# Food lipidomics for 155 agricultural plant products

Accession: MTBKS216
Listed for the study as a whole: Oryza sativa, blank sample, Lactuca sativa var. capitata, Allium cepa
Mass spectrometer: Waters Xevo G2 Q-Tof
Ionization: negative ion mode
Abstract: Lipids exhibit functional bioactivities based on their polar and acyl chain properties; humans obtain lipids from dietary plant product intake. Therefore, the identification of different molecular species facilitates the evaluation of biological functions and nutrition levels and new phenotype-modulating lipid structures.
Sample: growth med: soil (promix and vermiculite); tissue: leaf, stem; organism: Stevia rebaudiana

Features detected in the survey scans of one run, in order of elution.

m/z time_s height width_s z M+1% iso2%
825.573 273 3.6e3 12 1 70 -
1011.535 275 4.0e3 5 1 82 48
830.591 277 1.1e4 11 1 49 15
742.537 277 3.8e3 7 1 56 26
770.567 278 7.6e2 6 - - -
966.649 278 1.0e3 4 - - -
768.555 279 1.3e3 5 - - -
801.571 279 4.6e3 4 1 69 30
802.565 279 3.5e3 6 1 40 -
791.547 280 1.5e3 4 1 30 40
581.528 281 2.6e3 4 1 35 -
769.556 281 1.0e3 5 - - -
158.976 281 7.9e2 3 - - -
856.614 281 7.6e2 8 - - -
968.506 283 1.4e3 7 1 84 46
1065.490 283 1.2e3 4 - - -
784.544 283 1.1e3 4 1 68 -
941.491 283 9.3e2 3 - - -
991.539 283 8.4e2 9 - - -
661.543 283 8.2e2 5 - - -
951.511 284 2.5e4 5 1 81 47
670.565 284 1.2e3 3 1 48 -
624.556 284 1.1e3 6 - - -
827.583 284 2.1e3 7 1 70 27
687.552 284 1.4e3 3 1 37 -
827.589 285 2.2e3 5 1 65 25
990.532 285 1.4e3 5 - - -
1066.496 285 1.3e3 4 1 63 -
774.602 285 9.0e2 8 - - -
818.582 285 8.9e2 9 1 62 -
176.842 285 8.1e2 23 - - -
912.603 287 1.7e3 8 - - -
860.646 289 2.1e4 6 1 49 19
814.639 289 1.3e4 6 1 51 15
850.617 289 7.0e3 6 1 53 -
974.626 289 3.9e3 5 1 67 24
997.516 289 1.6e3 7 - - -
489.396 289 1.5e3 6 - - -
898.671 289 1.4e3 6 - - -
900.654 289 1.4e3 6 1 44 -
853.622 289 1.0e3 8 1 36 -
877.635 290 5.7e3 6 1 55 26
928.644 290 9.1e2 5 1 80 -
912.614 291 1.7e3 7 - - -
180.842 293 1.0e3 8 - - -
695.466 294 1.2e3 13 - - -
744.549 294 8.0e2 3 1 67 -
831.595 294 7.9e2 3 - - -
804.579 294 1.2e3 7 - - -
450.348 294 7.5e2 5 - - -
935.517 295 7.6e3 4 1 68 47
844.645 297 1.1e3 4 - - -
158.974 297 8.2e2 3 - - -
701.573 297 1.5e3 4 1 42 -
674.552 297 1.3e3 4 1 52 42
684.577 298 1.5e3 4 1 53 -
701.566 298 1.4e3 5 1 46 -
798.552 298 1.5e3 3 1 35 -
674.545 298 1.1e3 4 1 60 48
545.422 298 9.3e2 4 - - -
832.606 298 2.2e3 9 1 53 -
693.454 298 9.3e2 3 - - -
830.592 299 8.6e2 3 - - -
695.464 300 9.0e2 11 - - -
461.399 300 8.0e2 5 - - -
998.525 300 1.1e3 7 1 79 -
671.464 301 9.9e2 18 1 37 -
874.661 302 3.4e3 4 1 48 14
926.623 302 8.3e2 5 1 60 34
953.528 302 2.9e3 8 - - -
864.633 302 2.4e3 5 1 63 39
828.655 302 1.8e3 5 1 60 -
891.648 302 1.1e3 6 1 58 -
770.566 303 1.1e3 2 - - -
663.395 303 2.6e3 6 1 49 -
180.840 303 7.6e2 11 - - -
503.411 304 6.0e4 5 1 34 7
954.530 304 2.5e3 6 1 56 20
566.406 304 1.6e3 5 1 29 -
587.442 304 1.3e3 4 - - -
100.933 304 1.1e3 8 - - -
1411.930 304 7.7e2 4 1 74 -
158.976 304 1.2e3 8 - - -
1007.835 304 8.8e2 4 - - -
1008.821 304 7.8e2 4 - - -
178.843 305 2.1e3 11 - - -
176.845 305 1.5e3 4 - - -
969.525 306 3.7e3 9 1 68 41
842.594 308 1.2e3 6 1 54 -
609.559 309 2.3e3 5 - - -
750.558 309 1.2e3 2 - - -
883.545 309 9.1e2 3 - - -
688.571 309 5.2e3 4 1 57 41
737.603 309 8.2e2 1 - - -
715.588 310 5.5e3 4 - - -
812.578 310 4.7e3 4 1 52 27
698.597 311 1.3e4 6 1 44 12
652.593 311 8.7e3 5 1 39 -
981.536 311 1.1e3 8 1 49 -
1545.128 312 4.4e3 5 1 129 80
927.508 312 2.3e3 7 1 72 54
937.538 313 4.7e5 8 1 75 42
951.553 313 1.3e4 8 1 64 45
939.704 313 2.2e3 8 - - -
990.511 313 1.6e3 8 - - -
1080.411 313 8.2e2 6 - - -
954.538 315 4.1e3 9 1 52 29
938.785 315 1.4e3 6 - - -
1081.415 315 1.0e3 6 1 51 -
888.681 317 6.5e3 9 1 60 18
842.678 317 3.0e3 8 1 53 26
1051.518 318 2.9e3 11 1 80 62
976.564 318 2.2e3 10 - - -
977.555 318 1.5e3 8 1 48 -
987.570 318 1.1e3 11 - - -
1411.986 318 7.6e2 6 - - -
975.567 319 1.5e3 13 - - -
905.678 319 9.2e2 4 - - -
517.428 320 4.9e3 3 1 41 -
878.652 320 1.4e3 9 - - -
880.649 321 1.9e3 8 1 31 -
997.560 322 7.0e3 4 1 75 43
700.612 323 6.6e3 6 1 52 -
690.583 323 5.1e3 5 1 37 46
654.605 323 4.2e3 5 1 45 -
814.590 323 3.1e3 5 1 57 17
499.418 323 2.0e3 5 1 45 -
752.570 323 1.1e3 4 - - -
717.601 323 4.7e3 5 1 43 13
872.691 324 1.0e3 5 - - -
842.591 324 1.1e3 13 - - -
178.842 324 2.0e3 12 - - -
671.466 324 1.0e3 9 - - -
683.606 325 1.9e3 5 1 26 -
176.844 325 1.7e3 13 - - -
699.587 325 1.2e3 2 - - -
796.578 325 9.7e2 5 - - -
695.468 325 8.6e2 11 - - -
672.571 325 7.7e2 4 - - -
666.606 326 6.0e3 4 1 44 8
702.584 326 5.7e3 6 1 53 40
729.600 326 4.2e3 6 1 64 12
826.590 326 3.0e3 5 1 58 27
636.595 326 8.8e2 4 - - -
712.611 327 8.9e3 5 1 40 13
682.601 327 3.5e3 5 - - -
764.581 327 1.3e3 6 - - -
699.596 327 9.5e2 5 - - -
811.628 328 1.8e3 5 1 61 18
766.612 328 1.1e3 5 - - -
766.629 328 1.1e3 5 1 34 -
100.933 329 1.3e3 3 - - -
671.479 329 9.5e2 3 - - -
1000.740 329 1.4e3 3 1 53 -
902.698 330 2.3e3 3 1 62 -
867.639 330 1.5e3 5 - - -
856.680 330 1.1e3 7 1 25 -
868.626 330 1.5e3 7 1 81 -
892.666 330 1.3e3 4 1 56 50
995.569 330 9.8e2 3 1 64 -
856.695 330 7.9e2 7 - - -
999.563 330 1.1e3 3 - - -
671.466 330 8.4e2 3 - - -
869.605 330 7.8e2 4 - - -
919.677 330 7.6e2 4 - - -
798.606 331 2.0e3 8 1 43 -
489.433 331 1.2e3 3 1 39 -
879.638 332 2.9e3 7 1 71 -
975.557 332 9.0e2 8 - - -
989.515 332 8.4e2 5 - - -
937.536 333 3.7e4 5 1 74 43
954.531 333 1.5e3 9 1 60 40
976.559 333 1.3e3 7 1 67 -
927.506 333 1.0e3 8 1 77 -
951.538 333 9.7e2 6 - - -
1052.514 333 9.3e2 6 1 73 -
990.512 333 9.3e2 4 - - -
531.443 334 5.9e4 6 1 36 9
1423.977 334 5.2e3 5 1 119 92
178.841 334 2.7e3 16 - - -
594.441 334 1.8e3 6 - - -
615.476 334 1.2e3 6 - - -
989.493 334 1.0e3 6 - - -
951.556 334 8.3e2 8 - - -
1051.510 334 7.9e2 9 - - -
691.426 335 4.0e3 7 1 54 -
180.838 335 1.0e3 15 - - -
158.976 336 1.4e3 10 1 15 -
616.485 336 8.0e2 4 - - -
704.599 337 1.2e3 10 - - -
871.626 338 1.4e3 7 - - -
684.617 338 1.1e3 5 - - -
881.655 339 8.0e3 6 1 70 21
870.618 339 9.1e2 10 - - -
764.655 340 3.4e3 8 - - -
794.628 340 1.1e3 8 - - -
726.627 342 5.3e4 8 1 49 14
680.621 342 2.8e4 8 1 49 12
743.616 342 1.1e4 7 1 44 14
716.597 342 1.0e4 8 1 46 40
840.606 342 7.7e3 7 1 56 27
778.587 342 3.5e3 7 1 31 -
765.646 342 3.0e3 9 - - -
740.644 342 9.8e2 6 - - -
795.617 342 8.8e2 8 - - -
756.637 342 8.6e2 6 1 45 -
916.711 346 1.1e4 6 1 52 15
871.706 346 2.9e3 6 1 26 -
908.685 346 2.8e3 5 1 31 10
907.686 346 2.8e3 7 - - -
824.618 346 1.4e3 10 1 41 -
933.700 346 3.0e3 7 1 39 -
1030.692 346 1.1e3 5 1 91 48
423.422 347 2.2e3 4 - - -
906.686 347 3.6e3 7 - - -
869.648 347 3.0e3 5 - - -
812.617 347 1.7e3 5 1 57 -
969.676 347 1.1e3 5 1 48 -
109.041 348 7.6e2 24 - - -
545.459 349 4.6e3 4 1 42 -
872.626 349 1.0e3 8 1 61 -
871.633 349 2.4e3 5 - - -
881.653 350 8.0e3 5 1 61 -
745.633 351 5.2e3 5 1 44 14
842.616 351 4.2e3 5 1 69 21
767.663 351 9.7e2 5 - - -
728.643 352 1.4e4 6 1 49 -
682.637 352 7.0e3 5 1 49 11
718.613 352 5.8e3 6 - - -
857.649 352 3.4e3 7 1 47 25
720.612 352 2.5e3 4 1 39 -
780.610 352 1.9e3 7 1 48 24
766.667 352 8.5e2 6 - - -
563.504 353 1.9e3 9 1 40 9
527.448 354 1.4e4 6 1 41 6
519.517 354 8.7e2 7 1 35 -
710.633 355 6.5e3 5 1 52 17
824.606 355 1.3e3 8 1 58 -
664.626 355 1.1e3 6 1 31 -
740.643 356 5.6e3 6 1 50 15
694.634 356 3.3e3 6 1 52 -
700.603 356 1.4e3 5 - - -
727.622 356 1.3e3 6 - - -
694.639 357 2.9e3 6 1 60 -
757.632 357 2.6e3 5 1 58 -
730.616 357 3.5e3 5 1 48 47
873.642 357 1.8e3 6 - - -
109.037 357 9.5e2 4 - - -
883.670 358 1.2e4 6 1 68 -
875.643 358 8.1e2 8 1 59 -
1027.748 358 7.6e2 7 1 80 62
854.620 358 1.8e3 5 1 58 -
180.840 359 1.1e3 9 - - -
874.642 360 1.2e3 6 - - -
845.653 361 2.3e3 5 1 60 -
826.635 362 7.3e3 6 1 53 17
764.613 362 2.0e3 10 1 54 -
517.465 362 2.1e3 6 1 39 -
870.630 362 1.8e3 8 - - -
937.537 362 8.1e2 2 1 86 -
857.652 363 6.5e3 5 1 65 -
517.461 363 2.1e3 5 1 38 -
847.630 363 1.2e3 4 - - -
559.473 364 8.6e3 5 1 30 12
869.560 366 7.6e3 6 1 78 -
712.646 367 1.9e3 5 1 40 -
871.640 367 1.1e3 8 - - -
695.464 368 8.3e2 6 1 43 -
1003.751 368 1.3e3 4 1 55 -
742.653 368 1.1e3 2 1 41 -
589.519 368 1.5e3 3 1 31 -
871.660 368 1.4e3 4 - - -
849.639 368 1.0e3 7 - - -
883.666 369 2.1e3 5 1 70 -
764.608 369 1.4e3 5 - - -
541.464 369 8.0e2 7 1 41 -
868.632 370 3.1e3 6 - - -
754.657 371 1.7e4 5 1 54 14
708.652 371 9.2e3 5 1 58 11
859.667 371 8.2e3 6 1 70 18
744.629 371 6.8e3 6 1 47 36
771.650 371 4.9e3 7 1 48 17
806.620 371 2.3e3 6 1 40 -
793.691 371 1.3e3 5 - - -
792.680 371 1.3e3 5 - - -
724.654 371 9.6e2 4 1 60 13
822.648 371 8.1e2 4 1 34 -
869.638 373 2.3e3 6 - - -
1029.761 374 2.1e3 7 1 68 -
934.713 374 1.1e3 4 - - -
176.843 375 9.8e2 9 - - -
898.727 375 8.2e2 3 - - -
945.741 375 1.1e3 5 - - -
695.470 376 9.5e2 8 1 41 32
876.649 376 7.8e2 3 - - -
875.657 376 1.1e3 4 - - -
672.484 376 8.2e2 1 1 28 -
693.450 377 7.7e2 4 1 51 -
841.658 377 7.6e2 5 1 66 -
944.747 377 1.2e3 2 - - -
885.684 377 5.2e3 5 1 68 22
671.465 377 1.7e3 6 - - -
840.652 378 1.6e3 6 - - -
531.481 378 1.0e3 5 - - -
451.453 379 2.1e3 5 - - -
109.039 379 1.0e3 7 - - -
937.532 380 1.1e4 2 1 67 -
871.645 381 1.7e3 4 - - -
828.648 381 1.3e3 6 - - -
808.634 381 1.2e3 4 - - -
829.662 381 8.7e2 3 - - -
756.674 381 5.8e3 4 1 42 15
710.668 381 2.4e3 4 1 53 -
870.641 381 2.8e3 6 - - -
773.664 381 2.7e3 4 1 50 -
176.845 381 1.1e3 13 - - -
693.453 381 1.0e3 11 - - -
746.645 382 3.4e3 5 1 52 47
809.643 382 1.1e3 3 - - -
695.469 383 1.2e3 4 - - -
1005.761 385 8.1e3 5 1 64 23
738.669 385 1.5e3 4 1 47 16
555.480 386 1.1e4 6 1 37 7
738.661 386 1.1e3 6 1 63 22
1033.789 389 1.1e3 5 - - -
1031.779 390 4.3e3 5 - - -
1032.782 391 2.6e3 6 - - -
855.672 391 1.1e3 7 1 33 -
671.462 391 1.1e3 3 1 46 -
854.660 392 2.0e3 4 - - -
854.669 392 2.2e3 6 - - -
176.845 392 8.2e2 5 - - -
545.495 394 2.6e4 5 1 40 10
608.489 394 1.4e3 6 1 43 -
158.977 395 9.7e2 10 1 17 -
705.469 396 7.8e2 3 - - -
158.973 397 7.8e2 5 - - -
1443.939 398 1.0e3 9 - - -
1443.922 399 8.4e2 7 - - -
736.689 399 8.5e2 4 - - -
772.664 399 1.3e3 4 - - -
799.678 399 1.1e3 4 - - -
887.700 399 1.1e3 4 1 74 -
782.687 400 2.3e3 5 1 58 15
896.666 400 9.3e2 3 - - -
772.658 400 1.7e3 5 - - -
1007.778 401 3.1e3 5 1 73 -
696.471 401 1.3e3 3 - - -
773.670 401 7.7e2 2 - - -
693.452 403 9.0e2 13 1 58 -
1444.936 403 9.1e2 12 - - -
1034.805 405 1.5e3 2 1 35 -
180.841 405 7.8e2 5 - - -
1008.769 405 7.6e2 1 - - -
158.974 406 9.5e2 7 - - -
1034.797 407 1.9e3 7 - - -
1035.804 407 7.8e2 4 - - -
1033.795 408 2.3e3 8 - - -
693.450 409 1.4e3 17 - - -
560.518 409 8.5e2 4 - - -
109.040 409 8.3e2 5 - - -
559.511 410 1.9e3 5 - - -
176.843 410 1.1e3 9 - - -
696.467 410 1.1e3 2 - - -
1443.929 411 7.7e2 2 - - -
479.483 411 4.1e3 5 1 42 -
1446.958 412 1.2e3 13 1 39 -
871.623 413 7.8e2 4 - - -
862.619 414 3.7e3 5 1 78 30
672.475 417 7.9e2 1 - - -
158.976 418 9.8e2 4 - - -
1445.950 418 1.5e3 10 - - -
180.839 419 7.5e2 20 - - -
1446.941 420 1.1e3 4 - - -
793.620 423 9.4e2 2 - - -
574.532 424 2.5e3 4 1 22 -
794.620 425 9.2e2 4 - - -
573.527 425 4.9e3 5 - - -
1445.950 425 1.1e3 9 - - -
1447.969 428 9.6e2 21 - - -
180.839 428 8.8e2 6 - - -
1447.985 429 1.1e3 3 - - -
693.453 432 1.2e3 14 1 53 -
671.468 432 1.8e3 54 1 35 -
1448.976 432 9.5e2 10 - - -
158.976 436 7.6e2 9 - - -
1448.964 437 8.3e2 4 - - -
178.842 439 1.6e3 38 - - -
507.517 441 4.0e3 4 - - -
176.843 441 1.2e3 9 - - -
508.520 442 1.4e3 5 - - -
158.975 443 7.9e2 10 - - -
693.456 444 1.2e3 9 - - -
669.450 446 9.0e2 9 - - -
180.839 450 9.8e2 7 - - -
176.843 452 1.1e3 10 - - -
943.760 452 7.7e2 5 - - -
671.462 454 1.5e3 3 - - -
1089.857 455 8.0e2 4 1 71 -
672.471 455 8.3e2 12 1 43 -
